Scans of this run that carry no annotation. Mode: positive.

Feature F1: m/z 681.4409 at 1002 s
m/z=279.191; abundance=9 | m/z=285.221; abundance=15 | m/z=303.234; abundance=70 | m/z=304.234; abundance=19 | m/z=307.191; abundance=25 | m/z=321.241; abundance=100 | m/z=322.247; abundance=13 | m/z=325.198; abundance=26 | m/z=326.206; abundance=8 | m/z=339.255; abundance=16

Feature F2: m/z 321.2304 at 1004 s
m/z=81.070; abundance=97 | m/z=93.071; abundance=82 | m/z=95.086; abundance=100 | m/z=107.087; abundance=78 | m/z=109.102; abundance=76 | m/z=119.086; abundance=52 | m/z=121.102; abundance=65 | m/z=135.117; abundance=50 | m/z=161.132; abundance=55 | m/z=201.164; abundance=75

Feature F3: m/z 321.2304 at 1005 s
m/z=81.071; abundance=100 | m/z=93.070; abundance=77 | m/z=95.086; abundance=97 | m/z=105.071; abundance=49 | m/z=107.087; abundance=76 | m/z=109.102; abundance=65 | m/z=119.087; abundance=53 | m/z=121.102; abundance=60 | m/z=161.134; abundance=49 | m/z=201.165; abundance=62

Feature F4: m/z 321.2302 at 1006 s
m/z=81.071; abundance=100 | m/z=93.071; abundance=64 | m/z=95.086; abundance=83 | m/z=107.086; abundance=71 | m/z=109.102; abundance=64 | m/z=119.086; abundance=50 | m/z=121.102; abundance=54 | m/z=135.117; abundance=48 | m/z=161.133; abundance=55 | m/z=201.164; abundance=59

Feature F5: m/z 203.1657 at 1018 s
m/z=69.069; abundance=15 | m/z=77.038; abundance=14 | m/z=79.057; abundance=21 | m/z=81.070; abundance=56 | m/z=91.057; abundance=20 | m/z=93.071; abundance=80 | m/z=95.087; abundance=28 | m/z=105.071; abundance=19 | m/z=107.088; abundance=26 | m/z=121.103; abundance=100

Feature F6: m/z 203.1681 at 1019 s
m/z=79.055; abundance=31 | m/z=81.071; abundance=56 | m/z=91.057; abundance=23 | m/z=93.071; abundance=80 | m/z=95.087; abundance=22 | m/z=105.070; abundance=31 | m/z=107.087; abundance=25 | m/z=109.102; abundance=17 | m/z=121.102; abundance=100 | m/z=133.100; abundance=16

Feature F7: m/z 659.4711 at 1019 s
m/z=147.118; abundance=8 | m/z=177.127; abundance=11 | m/z=257.230; abundance=10 | m/z=275.235; abundance=16 | m/z=285.224; abundance=27 | m/z=301.217; abundance=10 | m/z=303.232; abundance=100 | m/z=304.239; abundance=29 | m/z=321.241; abundance=28 | m/z=322.240; abundance=13

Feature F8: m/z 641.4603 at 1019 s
m/z=145.100; abundance=8 | m/z=147.115; abundance=9 | m/z=257.229; abundance=8 | m/z=275.237; abundance=26 | m/z=285.224; abundance=31 | m/z=286.226; abundance=10 | m/z=299.195; abundance=10 | m/z=303.232; abundance=100 | m/z=304.238; abundance=20 | m/z=321.241; abundance=15

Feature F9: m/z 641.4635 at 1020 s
m/z=159.121; abundance=11 | m/z=205.158; abundance=11 | m/z=257.226; abundance=11 | m/z=275.240; abundance=33 | m/z=276.246; abundance=10 | m/z=285.226; abundance=45 | m/z=301.215; abundance=11 | m/z=303.234; abundance=100 | m/z=304.233; abundance=29 | m/z=321.239; abundance=17

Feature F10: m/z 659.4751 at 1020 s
m/z=119.090; abundance=9 | m/z=161.133; abundance=10 | m/z=257.229; abundance=11 | m/z=275.239; abundance=13 | m/z=285.224; abundance=26 | m/z=301.215; abundance=10 | m/z=303.231; abundance=100 | m/z=304.234; abundance=29 | m/z=321.244; abundance=45 | m/z=322.258; abundance=13

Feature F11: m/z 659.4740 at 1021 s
m/z=275.237; abundance=19 | m/z=276.273; abundance=6 | m/z=285.220; abundance=26 | m/z=286.226; abundance=6 | m/z=301.211; abundance=7 | m/z=303.232; abundance=100 | m/z=304.239; abundance=23 | m/z=321.244; abundance=30 | m/z=322.243; abundance=9 | m/z=623.464; abundance=6

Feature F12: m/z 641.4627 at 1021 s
m/z=159.120; abundance=9 | m/z=177.126; abundance=10 | m/z=205.156; abundance=13 | m/z=257.223; abundance=16 | m/z=275.241; abundance=19 | m/z=285.221; abundance=21 | m/z=301.221; abundance=10 | m/z=303.232; abundance=100 | m/z=304.238; abundance=22 | m/z=321.241; abundance=22

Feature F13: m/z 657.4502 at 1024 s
m/z=109.102; abundance=14 | m/z=275.249; abundance=9 | m/z=283.218; abundance=8 | m/z=285.220; abundance=21 | m/z=301.214; abundance=32 | m/z=303.232; abundance=100 | m/z=304.235; abundance=21 | m/z=317.208; abundance=8 | m/z=319.223; abundance=11 | m/z=321.238; abundance=23

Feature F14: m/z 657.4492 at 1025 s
m/z=275.247; abundance=14 | m/z=283.210; abundance=18 | m/z=285.222; abundance=27 | m/z=301.221; abundance=39 | m/z=303.237; abundance=100 | m/z=304.236; abundance=25 | m/z=317.207; abundance=18 | m/z=319.223; abundance=16 | m/z=321.239; abundance=34 | m/z=322.262; abundance=14

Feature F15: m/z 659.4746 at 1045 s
m/z=159.119; abundance=11 | m/z=275.241; abundance=24 | m/z=285.220; abundance=42 | m/z=301.211; abundance=16 | m/z=303.230; abundance=100 | m/z=304.231; abundance=36 | m/z=305.237; abundance=17 | m/z=319.217; abundance=13 | m/z=321.242; abundance=46 | m/z=322.249; abundance=12

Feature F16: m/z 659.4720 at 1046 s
m/z=257.227; abundance=12 | m/z=275.234; abundance=24 | m/z=276.240; abundance=16 | m/z=285.221; abundance=29 | m/z=286.222; abundance=13 | m/z=301.212; abundance=15 | m/z=303.231; abundance=100 | m/z=304.232; abundance=38 | m/z=321.244; abundance=30 | m/z=641.473; abundance=11

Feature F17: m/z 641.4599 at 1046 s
m/z=109.110; abundance=9 | m/z=119.088; abundance=10 | m/z=253.201; abundance=10 | m/z=267.205; abundance=12 | m/z=275.235; abundance=12 | m/z=285.222; abundance=37 | m/z=301.219; abundance=9 | m/z=303.234; abundance=100 | m/z=304.229; abundance=16 | m/z=321.236; abundance=20

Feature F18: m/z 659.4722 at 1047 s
m/z=119.082; abundance=6 | m/z=257.236; abundance=9 | m/z=275.240; abundance=18 | m/z=285.219; abundance=20 | m/z=301.212; abundance=15 | m/z=303.233; abundance=100 | m/z=304.236; abundance=23 | m/z=319.221; abundance=6 | m/z=321.245; abundance=38 | m/z=322.245; abundance=15

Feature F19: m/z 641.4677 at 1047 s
m/z=109.097; abundance=13 | m/z=177.126; abundance=16 | m/z=267.236; abundance=10 | m/z=275.235; abundance=19 | m/z=285.217; abundance=27 | m/z=286.217; abundance=10 | m/z=301.205; abundance=18 | m/z=303.234; abundance=100 | m/z=304.231; abundance=22 | m/z=321.244; abundance=12

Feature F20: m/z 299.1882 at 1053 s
m/z=81.071; abundance=16 | m/z=91.055; abundance=20 | m/z=105.070; abundance=37 | m/z=107.089; abundance=10 | m/z=119.086; abundance=100 | m/z=133.098; abundance=13 | m/z=143.088; abundance=12 | m/z=145.102; abundance=22 | m/z=157.102; abundance=35 | m/z=159.118; abundance=24

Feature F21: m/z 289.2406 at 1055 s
m/z=67.055; abundance=14 | m/z=81.071; abundance=42 | m/z=93.071; abundance=50 | m/z=105.070; abundance=14 | m/z=107.088; abundance=29 | m/z=109.101; abundance=30 | m/z=121.101; abundance=100 | m/z=149.135; abundance=49 | m/z=161.132; abundance=15 | m/z=163.142; abundance=20

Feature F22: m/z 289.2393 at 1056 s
m/z=81.070; abundance=54 | m/z=93.070; abundance=51 | m/z=95.087; abundance=20 | m/z=107.086; abundance=44 | m/z=109.103; abundance=35 | m/z=121.100; abundance=100 | m/z=122.105; abundance=14 | m/z=135.117; abundance=21 | m/z=149.136; abundance=29 | m/z=163.149; abundance=16

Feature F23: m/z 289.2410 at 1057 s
m/z=67.056; abundance=16 | m/z=81.070; abundance=44 | m/z=93.071; abundance=66 | m/z=95.086; abundance=41 | m/z=107.086; abundance=48 | m/z=109.104; abundance=30 | m/z=121.101; abundance=100 | m/z=135.118; abundance=20 | m/z=149.132; abundance=47 | m/z=163.150; abundance=26

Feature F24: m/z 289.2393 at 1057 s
m/z=81.071; abundance=65 | m/z=93.071; abundance=59 | m/z=95.087; abundance=22 | m/z=105.070; abundance=25 | m/z=107.085; abundance=48 | m/z=109.103; abundance=27 | m/z=121.103; abundance=100 | m/z=135.119; abundance=20 | m/z=149.133; abundance=47 | m/z=163.147; abundance=20

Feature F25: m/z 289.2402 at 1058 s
m/z=79.055; abundance=15 | m/z=81.069; abundance=52 | m/z=93.070; abundance=47 | m/z=95.086; abundance=33 | m/z=105.070; abundance=14 | m/z=107.086; abundance=46 | m/z=109.102; abundance=20 | m/z=121.102; abundance=100 | m/z=149.130; abundance=46 | m/z=163.147; abundance=14

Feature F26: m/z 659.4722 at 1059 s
m/z=275.233; abundance=15 | m/z=285.214; abundance=28 | m/z=301.212; abundance=16 | m/z=302.214; abundance=8 | m/z=303.230; abundance=100 | m/z=304.237; abundance=17 | m/z=319.223; abundance=16 | m/z=321.241; abundance=35 | m/z=322.238; abundance=8 | m/z=623.469; abundance=10

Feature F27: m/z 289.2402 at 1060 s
m/z=67.053; abundance=20 | m/z=81.071; abundance=60 | m/z=93.070; abundance=55 | m/z=95.087; abundance=41 | m/z=107.085; abundance=55 | m/z=109.102; abundance=27 | m/z=121.102; abundance=100 | m/z=135.117; abundance=26 | m/z=149.133; abundance=44 | m/z=163.144; abundance=14

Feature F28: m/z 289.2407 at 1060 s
m/z=79.053; abundance=21 | m/z=81.071; abundance=50 | m/z=93.070; abundance=65 | m/z=95.084; abundance=32 | m/z=107.085; abundance=39 | m/z=109.101; abundance=37 | m/z=119.087; abundance=17 | m/z=121.102; abundance=100 | m/z=149.134; abundance=53 | m/z=163.148; abundance=15

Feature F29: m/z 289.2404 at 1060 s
m/z=81.070; abundance=59 | m/z=93.070; abundance=49 | m/z=95.085; abundance=25 | m/z=107.086; abundance=46 | m/z=109.104; abundance=24 | m/z=121.102; abundance=100 | m/z=122.104; abundance=18 | m/z=135.118; abundance=17 | m/z=149.133; abundance=37 | m/z=163.148; abundance=18

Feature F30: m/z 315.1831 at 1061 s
m/z=67.054; abundance=18 | m/z=81.070; abundance=7 | m/z=109.102; abundance=100 | m/z=110.104; abundance=6 | m/z=189.092; abundance=6 | m/z=207.101; abundance=12 | m/z=231.103; abundance=6 | m/z=245.119; abundance=4

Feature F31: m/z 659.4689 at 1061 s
m/z=177.132; abundance=10 | m/z=267.213; abundance=7 | m/z=275.234; abundance=19 | m/z=285.219; abundance=27 | m/z=301.213; abundance=9 | m/z=303.233; abundance=100 | m/z=304.237; abundance=24 | m/z=305.245; abundance=9 | m/z=317.209; abundance=10 | m/z=321.239; abundance=30

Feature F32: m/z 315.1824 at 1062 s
m/z=67.055; abundance=18 | m/z=81.070; abundance=6 | m/z=109.102; abundance=100 | m/z=110.105; abundance=8 | m/z=189.091; abundance=6 | m/z=207.103; abundance=17 | m/z=231.103; abundance=6

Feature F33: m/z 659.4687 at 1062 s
m/z=257.221; abundance=6 | m/z=275.233; abundance=11 | m/z=285.223; abundance=35 | m/z=286.225; abundance=7 | m/z=301.221; abundance=7 | m/z=303.232; abundance=100 | m/z=304.238; abundance=20 | m/z=321.245; abundance=22 | m/z=322.253; abundance=5 | m/z=339.248; abundance=6

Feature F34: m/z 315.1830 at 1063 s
m/z=67.055; abundance=17 | m/z=81.069; abundance=6 | m/z=109.102; abundance=100 | m/z=110.105; abundance=9 | m/z=189.091; abundance=5 | m/z=207.102; abundance=14 | m/z=231.099; abundance=5

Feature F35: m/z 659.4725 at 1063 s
m/z=163.152; abundance=4 | m/z=205.154; abundance=4 | m/z=257.226; abundance=5 | m/z=275.234; abundance=14 | m/z=285.221; abundance=27 | m/z=286.220; abundance=5 | m/z=303.232; abundance=100 | m/z=304.233; abundance=27 | m/z=321.240; abundance=25 | m/z=605.459; abundance=5

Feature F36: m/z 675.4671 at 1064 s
m/z=257.225; abundance=10 | m/z=275.234; abundance=16 | m/z=285.220; abundance=21 | m/z=301.220; abundance=14 | m/z=303.231; abundance=100 | m/z=304.235; abundance=28 | m/z=317.192; abundance=7 | m/z=319.240; abundance=12 | m/z=321.240; abundance=57 | m/z=639.464; abundance=7

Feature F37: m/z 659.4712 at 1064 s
m/z=161.129; abundance=4 | m/z=257.223; abundance=5 | m/z=267.213; abundance=3 | m/z=275.239; abundance=13 | m/z=285.219; abundance=25 | m/z=286.224; abundance=6 | m/z=303.232; abundance=100 | m/z=304.236; abundance=26 | m/z=321.243; abundance=18 | m/z=322.245; abundance=4

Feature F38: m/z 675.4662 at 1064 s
m/z=275.237; abundance=21 | m/z=285.223; abundance=22 | m/z=301.214; abundance=13 | m/z=303.232; abundance=100 | m/z=304.235; abundance=24 | m/z=315.203; abundance=6 | m/z=319.226; abundance=16 | m/z=321.247; abundance=32 | m/z=639.460; abundance=10 | m/z=640.441; abundance=7

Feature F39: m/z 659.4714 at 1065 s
m/z=177.124; abundance=3 | m/z=257.227; abundance=5 | m/z=275.237; abundance=10 | m/z=276.241; abundance=4 | m/z=285.222; abundance=24 | m/z=286.230; abundance=6 | m/z=303.232; abundance=100 | m/z=304.236; abundance=22 | m/z=321.242; abundance=22 | m/z=322.243; abundance=4

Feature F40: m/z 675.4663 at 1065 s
m/z=257.226; abundance=16 | m/z=275.229; abundance=14 | m/z=285.223; abundance=21 | m/z=301.212; abundance=17 | m/z=303.233; abundance=100 | m/z=304.232; abundance=33 | m/z=319.228; abundance=18 | m/z=321.242; abundance=23 | m/z=322.244; abundance=16 | m/z=639.460; abundance=12

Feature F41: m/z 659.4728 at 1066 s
m/z=177.127; abundance=3 | m/z=257.227; abundance=5 | m/z=275.239; abundance=10 | m/z=276.240; abundance=4 | m/z=285.221; abundance=24 | m/z=286.227; abundance=4 | m/z=303.231; abundance=100 | m/z=304.235; abundance=18 | m/z=321.241; abundance=16 | m/z=322.250; abundance=5

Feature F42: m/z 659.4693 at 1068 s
m/z=257.228; abundance=4 | m/z=267.210; abundance=6 | m/z=275.238; abundance=12 | m/z=285.222; abundance=24 | m/z=286.225; abundance=6 | m/z=301.215; abundance=3 | m/z=303.231; abundance=100 | m/z=304.235; abundance=23 | m/z=321.244; abundance=19 | m/z=322.249; abundance=4

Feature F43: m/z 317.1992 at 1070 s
m/z=67.054; abundance=19 | m/z=81.070; abundance=6 | m/z=109.101; abundance=100 | m/z=110.104; abundance=19 | m/z=121.103; abundance=6 | m/z=161.094; abundance=5 | m/z=189.090; abundance=9 | m/z=207.104; abundance=10 | m/z=208.108; abundance=6 | m/z=231.105; abundance=5

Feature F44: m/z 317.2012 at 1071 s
m/z=67.054; abundance=23 | m/z=81.071; abundance=13 | m/z=93.073; abundance=7 | m/z=107.089; abundance=9 | m/z=109.102; abundance=100 | m/z=110.107; abundance=20 | m/z=121.103; abundance=10 | m/z=161.092; abundance=7 | m/z=189.094; abundance=8 | m/z=207.105; abundance=15

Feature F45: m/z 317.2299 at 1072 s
m/z=67.053; abundance=12 | m/z=81.067; abundance=27 | m/z=107.087; abundance=11 | m/z=109.101; abundance=100 | m/z=110.106; abundance=17 | m/z=121.105; abundance=13 | m/z=135.115; abundance=11 | m/z=147.120; abundance=10 | m/z=207.102; abundance=12 | m/z=231.100; abundance=10

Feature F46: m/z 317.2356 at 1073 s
m/z=67.054; abundance=31 | m/z=81.069; abundance=17 | m/z=93.070; abundance=20 | m/z=95.086; abundance=23 | m/z=107.088; abundance=26 | m/z=109.101; abundance=100 | m/z=110.106; abundance=26 | m/z=121.098; abundance=18 | m/z=149.133; abundance=30 | m/z=207.106; abundance=12

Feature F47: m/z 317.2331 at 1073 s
m/z=67.054; abundance=19 | m/z=81.069; abundance=45 | m/z=93.071; abundance=35 | m/z=95.085; abundance=36 | m/z=107.084; abundance=29 | m/z=109.102; abundance=100 | m/z=121.103; abundance=33 | m/z=135.117; abundance=20 | m/z=149.134; abundance=42 | m/z=207.102; abundance=21

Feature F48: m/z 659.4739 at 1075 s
m/z=273.217; abundance=11 | m/z=283.208; abundance=17 | m/z=287.243; abundance=10 | m/z=301.216; abundance=100 | m/z=302.220; abundance=20 | m/z=303.228; abundance=17 | m/z=305.247; abundance=25 | m/z=319.225; abundance=36 | m/z=320.235; abundance=11 | m/z=337.235; abundance=14

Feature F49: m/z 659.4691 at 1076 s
m/z=273.223; abundance=10 | m/z=283.206; abundance=22 | m/z=287.236; abundance=10 | m/z=301.217; abundance=100 | m/z=302.220; abundance=23 | m/z=303.231; abundance=15 | m/z=305.250; abundance=31 | m/z=319.229; abundance=35 | m/z=320.228; abundance=14 | m/z=337.238; abundance=10

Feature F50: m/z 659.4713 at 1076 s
m/z=159.117; abundance=8 | m/z=273.222; abundance=10 | m/z=283.207; abundance=18 | m/z=301.217; abundance=100 | m/z=302.222; abundance=18 | m/z=303.229; abundance=14 | m/z=305.250; abundance=24 | m/z=319.230; abundance=35 | m/z=320.233; abundance=10 | m/z=337.239; abundance=10

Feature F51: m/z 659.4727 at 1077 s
m/z=163.149; abundance=7 | m/z=273.220; abundance=10 | m/z=283.209; abundance=20 | m/z=301.216; abundance=100 | m/z=302.221; abundance=20 | m/z=303.230; abundance=14 | m/z=305.247; abundance=23 | m/z=319.228; abundance=31 | m/z=320.231; abundance=6 | m/z=337.233; abundance=8

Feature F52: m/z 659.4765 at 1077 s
m/z=273.224; abundance=9 | m/z=283.208; abundance=18 | m/z=301.217; abundance=100 | m/z=302.222; abundance=25 | m/z=303.230; abundance=13 | m/z=305.245; abundance=26 | m/z=319.229; abundance=39 | m/z=320.234; abundance=8 | m/z=321.237; abundance=7 | m/z=337.238; abundance=12

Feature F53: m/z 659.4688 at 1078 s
m/z=273.221; abundance=11 | m/z=283.206; abundance=22 | m/z=287.233; abundance=11 | m/z=301.215; abundance=100 | m/z=302.220; abundance=24 | m/z=303.230; abundance=16 | m/z=305.246; abundance=28 | m/z=306.248; abundance=8 | m/z=319.229; abundance=29 | m/z=337.235; abundance=14

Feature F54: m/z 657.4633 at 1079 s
m/z=273.221; abundance=13 | m/z=283.203; abundance=18 | m/z=287.239; abundance=13 | m/z=299.194; abundance=12 | m/z=301.215; abundance=100 | m/z=302.223; abundance=20 | m/z=303.234; abundance=36 | m/z=305.249; abundance=34 | m/z=317.212; abundance=12 | m/z=319.227; abundance=42

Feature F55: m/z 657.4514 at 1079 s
m/z=159.119; abundance=13 | m/z=273.220; abundance=14 | m/z=283.210; abundance=32 | m/z=287.234; abundance=12 | m/z=299.199; abundance=13 | m/z=301.216; abundance=100 | m/z=303.232; abundance=26 | m/z=305.245; abundance=27 | m/z=319.229; abundance=41 | m/z=337.231; abundance=14

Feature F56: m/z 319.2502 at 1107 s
m/z=81.071; abundance=72 | m/z=93.071; abundance=54 | m/z=95.085; abundance=69 | m/z=97.103; abundance=31 | m/z=107.086; abundance=73 | m/z=121.101; abundance=70 | m/z=123.116; abundance=27 | m/z=135.121; abundance=30 | m/z=149.134; abundance=100 | m/z=163.148; abundance=50

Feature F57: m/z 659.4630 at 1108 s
m/z=275.226; abundance=19 | m/z=276.233; abundance=10 | m/z=285.214; abundance=33 | m/z=286.226; abundance=14 | m/z=301.220; abundance=18 | m/z=303.233; abundance=100 | m/z=304.235; abundance=24 | m/z=305.244; abundance=10 | m/z=319.234; abundance=16 | m/z=321.241; abundance=31

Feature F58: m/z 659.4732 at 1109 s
m/z=275.231; abundance=10 | m/z=285.228; abundance=24 | m/z=301.219; abundance=39 | m/z=303.230; abundance=100 | m/z=304.237; abundance=31 | m/z=305.244; abundance=10 | m/z=319.226; abundance=21 | m/z=319.288; abundance=10 | m/z=321.240; abundance=35 | m/z=322.251; abundance=15

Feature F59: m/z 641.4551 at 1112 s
m/z=275.237; abundance=16 | m/z=285.221; abundance=41 | m/z=301.218; abundance=15 | m/z=303.233; abundance=100 | m/z=304.234; abundance=18 | m/z=305.248; abundance=15 | m/z=317.207; abundance=9 | m/z=319.220; abundance=16 | m/z=321.243; abundance=21 | m/z=322.237; abundance=10

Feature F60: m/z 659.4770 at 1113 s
m/z=119.084; abundance=8 | m/z=257.231; abundance=8 | m/z=275.240; abundance=9 | m/z=285.224; abundance=26 | m/z=286.222; abundance=7 | m/z=301.209; abundance=8 | m/z=303.232; abundance=100 | m/z=304.233; abundance=27 | m/z=321.242; abundance=29 | m/z=322.250; abundance=9

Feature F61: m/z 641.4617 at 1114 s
m/z=109.102; abundance=11 | m/z=159.118; abundance=9 | m/z=177.129; abundance=9 | m/z=187.151; abundance=8 | m/z=257.222; abundance=10 | m/z=275.237; abundance=30 | m/z=285.219; abundance=31 | m/z=303.233; abundance=100 | m/z=304.235; abundance=23 | m/z=321.246; abundance=13

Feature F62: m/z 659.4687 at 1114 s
m/z=275.237; abundance=16 | m/z=285.222; abundance=23 | m/z=286.223; abundance=7 | m/z=303.231; abundance=100 | m/z=304.235; abundance=26 | m/z=305.243; abundance=5 | m/z=319.230; abundance=5 | m/z=321.240; abundance=42 | m/z=322.241; abundance=8 | m/z=641.491; abundance=5

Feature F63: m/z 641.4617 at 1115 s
m/z=177.125; abundance=7 | m/z=205.159; abundance=7 | m/z=257.221; abundance=9 | m/z=275.238; abundance=22 | m/z=276.242; abundance=6 | m/z=285.221; abundance=29 | m/z=286.221; abundance=11 | m/z=303.233; abundance=100 | m/z=304.235; abundance=17 | m/z=321.242; abundance=14

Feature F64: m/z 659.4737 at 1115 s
m/z=257.226; abundance=7 | m/z=275.240; abundance=12 | m/z=285.224; abundance=25 | m/z=286.226; abundance=6 | m/z=301.217; abundance=6 | m/z=303.232; abundance=100 | m/z=304.238; abundance=19 | m/z=319.226; abundance=5 | m/z=321.244; abundance=34 | m/z=322.246; abundance=9

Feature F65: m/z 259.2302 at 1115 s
m/z=81.072; abundance=32 | m/z=93.072; abundance=23 | m/z=95.087; abundance=32 | m/z=105.071; abundance=69 | m/z=107.087; abundance=25 | m/z=109.100; abundance=26 | m/z=119.087; abundance=100 | m/z=133.101; abundance=22 | m/z=147.117; abundance=40 | m/z=161.133; abundance=29

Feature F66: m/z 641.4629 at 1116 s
m/z=119.084; abundance=7 | m/z=159.115; abundance=6 | m/z=177.128; abundance=9 | m/z=257.224; abundance=10 | m/z=275.238; abundance=25 | m/z=285.222; abundance=31 | m/z=286.225; abundance=8 | m/z=303.231; abundance=100 | m/z=304.237; abundance=25 | m/z=321.241; abundance=14

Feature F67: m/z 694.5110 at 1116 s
m/z=285.218; abundance=16 | m/z=303.233; abundance=100 | m/z=304.233; abundance=21 | m/z=319.224; abundance=23 | m/z=321.238; abundance=38 | m/z=322.244; abundance=17 | m/z=337.239; abundance=28 | m/z=338.247; abundance=13 | m/z=339.251; abundance=9 | m/z=641.480; abundance=13

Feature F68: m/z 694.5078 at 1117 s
m/z=275.235; abundance=15 | m/z=285.220; abundance=38 | m/z=285.263; abundance=13 | m/z=303.232; abundance=100 | m/z=304.233; abundance=36 | m/z=319.234; abundance=13 | m/z=321.247; abundance=45 | m/z=337.239; abundance=21 | m/z=641.478; abundance=15 | m/z=642.472; abundance=7

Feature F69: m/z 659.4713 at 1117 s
m/z=177.128; abundance=4 | m/z=257.227; abundance=4 | m/z=275.236; abundance=13 | m/z=276.244; abundance=3 | m/z=285.223; abundance=22 | m/z=286.220; abundance=4 | m/z=303.232; abundance=100 | m/z=304.235; abundance=23 | m/z=321.243; abundance=27 | m/z=322.244; abundance=7

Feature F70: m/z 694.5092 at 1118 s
m/z=285.221; abundance=22 | m/z=303.233; abundance=100 | m/z=304.236; abundance=25 | m/z=319.223; abundance=8 | m/z=321.243; abundance=53 | m/z=322.249; abundance=18 | m/z=337.248; abundance=11 | m/z=338.244; abundance=7 | m/z=339.247; abundance=9 | m/z=641.485; abundance=9

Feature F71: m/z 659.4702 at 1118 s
m/z=177.128; abundance=4 | m/z=257.224; abundance=4 | m/z=267.213; abundance=3 | m/z=275.236; abundance=12 | m/z=285.222; abundance=23 | m/z=286.226; abundance=6 | m/z=303.232; abundance=100 | m/z=304.235; abundance=21 | m/z=321.242; abundance=28 | m/z=322.244; abundance=6

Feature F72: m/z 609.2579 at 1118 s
m/z=107.085; abundance=48 | m/z=162.137; abundance=50 | m/z=187.166; abundance=47 | m/z=207.104; abundance=56 | m/z=233.212; abundance=48 | m/z=253.182; abundance=55 | m/z=255.244; abundance=51 | m/z=269.222; abundance=100 | m/z=285.218; abundance=49 | m/z=607.482; abundance=52

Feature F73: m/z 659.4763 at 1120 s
m/z=119.086; abundance=5 | m/z=257.227; abundance=6 | m/z=275.237; abundance=15 | m/z=285.220; abundance=22 | m/z=286.224; abundance=6 | m/z=303.232; abundance=100 | m/z=304.234; abundance=22 | m/z=305.246; abundance=5 | m/z=321.242; abundance=38 | m/z=322.245; abundance=7

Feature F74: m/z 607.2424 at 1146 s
m/z=135.075; abundance=54 | m/z=159.112; abundance=89 | m/z=187.152; abundance=67 | m/z=269.252; abundance=60 | m/z=285.220; abundance=70 | m/z=287.242; abundance=78 | m/z=303.233; abundance=100 | m/z=305.247; abundance=75 | m/z=307.259; abundance=73 | m/z=579.343; abundance=72

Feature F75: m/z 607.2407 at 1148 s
m/z=109.102; abundance=45 | m/z=122.099; abundance=38 | m/z=159.117; abundance=38 | m/z=161.136; abundance=41 | m/z=187.143; abundance=56 | m/z=303.229; abundance=48 | m/z=304.230; abundance=39 | m/z=305.245; abundance=56 | m/z=547.237; abundance=100 | m/z=548.210; abundance=59

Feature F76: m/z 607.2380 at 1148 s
m/z=97.109; abundance=63 | m/z=147.138; abundance=77 | m/z=149.135; abundance=71 | m/z=187.161; abundance=100 | m/z=195.139; abundance=62 | m/z=267.207; abundance=62 | m/z=269.220; abundance=73 | m/z=299.190; abundance=64 | m/z=303.235; abundance=80 | m/z=305.247; abundance=64

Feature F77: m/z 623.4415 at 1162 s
m/z=105.068; abundance=13 | m/z=149.143; abundance=14 | m/z=159.119; abundance=13 | m/z=161.135; abundance=25 | m/z=285.226; abundance=19 | m/z=287.232; abundance=11 | m/z=301.216; abundance=19 | m/z=303.231; abundance=100 | m/z=304.240; abundance=33 | m/z=305.244; abundance=25

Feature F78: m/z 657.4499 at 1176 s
m/z=251.221; abundance=20 | m/z=273.218; abundance=18 | m/z=283.206; abundance=26 | m/z=291.226; abundance=28 | m/z=301.214; abundance=65 | m/z=303.231; abundance=41 | m/z=305.243; abundance=17 | m/z=319.227; abundance=79 | m/z=337.237; abundance=100 | m/z=338.244; abundance=26

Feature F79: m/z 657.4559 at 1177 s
m/z=251.203; abundance=20 | m/z=261.187; abundance=19 | m/z=279.198; abundance=17 | m/z=291.232; abundance=19 | m/z=301.219; abundance=70 | m/z=303.238; abundance=43 | m/z=319.227; abundance=100 | m/z=320.227; abundance=24 | m/z=337.235; abundance=97 | m/z=338.240; abundance=20

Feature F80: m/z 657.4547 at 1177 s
m/z=251.197; abundance=29 | m/z=279.191; abundance=20 | m/z=291.235; abundance=19 | m/z=301.218; abundance=82 | m/z=302.216; abundance=21 | m/z=319.226; abundance=95 | m/z=320.231; abundance=20 | m/z=337.234; abundance=100 | m/z=337.290; abundance=25 | m/z=338.241; abundance=28

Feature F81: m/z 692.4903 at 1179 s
m/z=251.201; abundance=15 | m/z=279.198; abundance=14 | m/z=291.234; abundance=16 | m/z=301.212; abundance=29 | m/z=303.232; abundance=24 | m/z=319.228; abundance=62 | m/z=320.232; abundance=13 | m/z=321.244; abundance=15 | m/z=337.238; abundance=100 | m/z=338.237; abundance=26

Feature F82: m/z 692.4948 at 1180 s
m/z=251.203; abundance=14 | m/z=261.186; abundance=9 | m/z=279.198; abundance=12 | m/z=291.231; abundance=14 | m/z=301.221; abundance=27 | m/z=303.234; abundance=12 | m/z=319.226; abundance=59 | m/z=320.235; abundance=11 | m/z=337.237; abundance=100 | m/z=338.239; abundance=25

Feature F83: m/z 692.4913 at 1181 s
m/z=251.199; abundance=12 | m/z=261.183; abundance=12 | m/z=279.197; abundance=7 | m/z=291.233; abundance=12 | m/z=301.218; abundance=14 | m/z=303.234; abundance=14 | m/z=319.227; abundance=36 | m/z=320.229; abundance=11 | m/z=337.237; abundance=100 | m/z=338.242; abundance=15

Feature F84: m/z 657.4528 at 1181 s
m/z=251.203; abundance=25 | m/z=275.201; abundance=26 | m/z=279.191; abundance=18 | m/z=291.229; abundance=22 | m/z=301.219; abundance=82 | m/z=302.222; abundance=19 | m/z=303.231; abundance=19 | m/z=319.228; abundance=85 | m/z=337.237; abundance=100 | m/z=338.243; abundance=24

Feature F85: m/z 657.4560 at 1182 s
m/z=251.204; abundance=35 | m/z=261.183; abundance=24 | m/z=279.198; abundance=23 | m/z=291.232; abundance=26 | m/z=301.216; abundance=60 | m/z=303.234; abundance=31 | m/z=319.226; abundance=79 | m/z=320.227; abundance=20 | m/z=337.237; abundance=100 | m/z=338.235; abundance=22

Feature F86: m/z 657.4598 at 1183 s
m/z=251.202; abundance=23 | m/z=279.198; abundance=15 | m/z=291.233; abundance=15 | m/z=301.215; abundance=51 | m/z=302.219; abundance=16 | m/z=303.230; abundance=35 | m/z=319.229; abundance=80 | m/z=320.231; abundance=13 | m/z=337.238; abundance=100 | m/z=338.237; abundance=27

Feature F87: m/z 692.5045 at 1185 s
m/z=251.203; abundance=18 | m/z=261.181; abundance=9 | m/z=279.192; abundance=12 | m/z=291.233; abundance=15 | m/z=301.212; abundance=20 | m/z=303.235; abundance=13 | m/z=319.227; abundance=54 | m/z=320.239; abundance=19 | m/z=337.237; abundance=100 | m/z=338.238; abundance=29

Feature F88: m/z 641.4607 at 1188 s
m/z=177.130; abundance=15 | m/z=283.205; abundance=20 | m/z=285.220; abundance=22 | m/z=287.243; abundance=20 | m/z=301.216; abundance=51 | m/z=303.231; abundance=100 | m/z=304.235; abundance=19 | m/z=319.229; abundance=32 | m/z=321.241; abundance=15 | m/z=623.462; abundance=15

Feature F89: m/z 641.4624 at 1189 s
m/z=81.069; abundance=19 | m/z=285.223; abundance=47 | m/z=301.219; abundance=42 | m/z=302.218; abundance=23 | m/z=303.232; abundance=100 | m/z=304.232; abundance=25 | m/z=305.248; abundance=25 | m/z=319.224; abundance=44 | m/z=623.464; abundance=33 | m/z=624.479; abundance=22

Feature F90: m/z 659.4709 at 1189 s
m/z=257.229; abundance=17 | m/z=275.235; abundance=17 | m/z=285.226; abundance=26 | m/z=301.213; abundance=22 | m/z=303.232; abundance=100 | m/z=304.231; abundance=19 | m/z=319.224; abundance=17 | m/z=321.243; abundance=27 | m/z=322.246; abundance=12 | m/z=337.242; abundance=15

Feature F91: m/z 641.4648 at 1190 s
m/z=283.203; abundance=23 | m/z=285.218; abundance=30 | m/z=301.217; abundance=66 | m/z=302.219; abundance=19 | m/z=303.233; abundance=100 | m/z=304.232; abundance=25 | m/z=305.254; abundance=22 | m/z=319.230; abundance=43 | m/z=321.238; abundance=19 | m/z=623.460; abundance=16

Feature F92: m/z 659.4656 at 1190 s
m/z=119.086; abundance=11 | m/z=267.212; abundance=14 | m/z=285.218; abundance=30 | m/z=286.221; abundance=16 | m/z=301.218; abundance=12 | m/z=303.232; abundance=100 | m/z=304.234; abundance=29 | m/z=319.227; abundance=12 | m/z=321.240; abundance=24 | m/z=339.254; abundance=12

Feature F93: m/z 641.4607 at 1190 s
m/z=283.208; abundance=22 | m/z=285.219; abundance=48 | m/z=287.237; abundance=24 | m/z=301.220; abundance=72 | m/z=303.234; abundance=100 | m/z=304.232; abundance=35 | m/z=305.243; abundance=23 | m/z=319.227; abundance=37 | m/z=321.240; abundance=23 | m/z=623.473; abundance=26

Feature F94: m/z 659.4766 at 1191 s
m/z=109.102; abundance=7 | m/z=257.228; abundance=9 | m/z=267.210; abundance=11 | m/z=275.239; abundance=13 | m/z=285.223; abundance=27 | m/z=301.211; abundance=7 | m/z=303.232; abundance=100 | m/z=304.231; abundance=17 | m/z=321.245; abundance=28 | m/z=322.238; abundance=12

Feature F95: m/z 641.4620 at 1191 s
m/z=119.085; abundance=18 | m/z=275.238; abundance=19 | m/z=283.208; abundance=20 | m/z=285.217; abundance=36 | m/z=287.237; abundance=21 | m/z=301.216; abundance=44 | m/z=303.230; abundance=100 | m/z=304.236; abundance=19 | m/z=319.229; abundance=41 | m/z=623.462; abundance=19

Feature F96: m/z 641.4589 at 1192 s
m/z=283.205; abundance=15 | m/z=285.224; abundance=23 | m/z=287.238; abundance=14 | m/z=301.217; abundance=63 | m/z=302.223; abundance=13 | m/z=303.230; abundance=100 | m/z=304.241; abundance=16 | m/z=305.247; abundance=14 | m/z=319.228; abundance=37 | m/z=321.240; abundance=20

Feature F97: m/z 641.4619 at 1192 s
m/z=283.205; abundance=19 | m/z=285.223; abundance=38 | m/z=287.241; abundance=21 | m/z=301.215; abundance=78 | m/z=302.219; abundance=26 | m/z=303.232; abundance=100 | m/z=304.240; abundance=27 | m/z=319.225; abundance=53 | m/z=321.243; abundance=26 | m/z=623.464; abundance=23

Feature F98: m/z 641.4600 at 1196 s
m/z=273.223; abundance=36 | m/z=283.205; abundance=23 | m/z=285.219; abundance=37 | m/z=301.217; abundance=100 | m/z=302.215; abundance=20 | m/z=303.232; abundance=40 | m/z=305.248; abundance=26 | m/z=319.229; abundance=46 | m/z=605.452; abundance=17 | m/z=623.466; abundance=26

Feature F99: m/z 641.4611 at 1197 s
m/z=109.102; abundance=19 | m/z=273.219; abundance=50 | m/z=283.203; abundance=25 | m/z=285.222; abundance=42 | m/z=301.217; abundance=100 | m/z=302.218; abundance=21 | m/z=303.232; abundance=38 | m/z=305.251; abundance=30 | m/z=319.230; abundance=43 | m/z=623.471; abundance=35

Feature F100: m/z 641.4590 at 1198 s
m/z=191.142; abundance=14 | m/z=273.221; abundance=25 | m/z=283.205; abundance=15 | m/z=285.219; abundance=23 | m/z=301.214; abundance=100 | m/z=302.220; abundance=18 | m/z=303.231; abundance=24 | m/z=305.250; abundance=18 | m/z=319.227; abundance=33 | m/z=623.464; abundance=20

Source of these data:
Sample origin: Eremophila margarethae
Instrument: micrOTOF-Q II
Sample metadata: material: leaf extract; phylogenetic clade: h10; setting: eremean
Dataset: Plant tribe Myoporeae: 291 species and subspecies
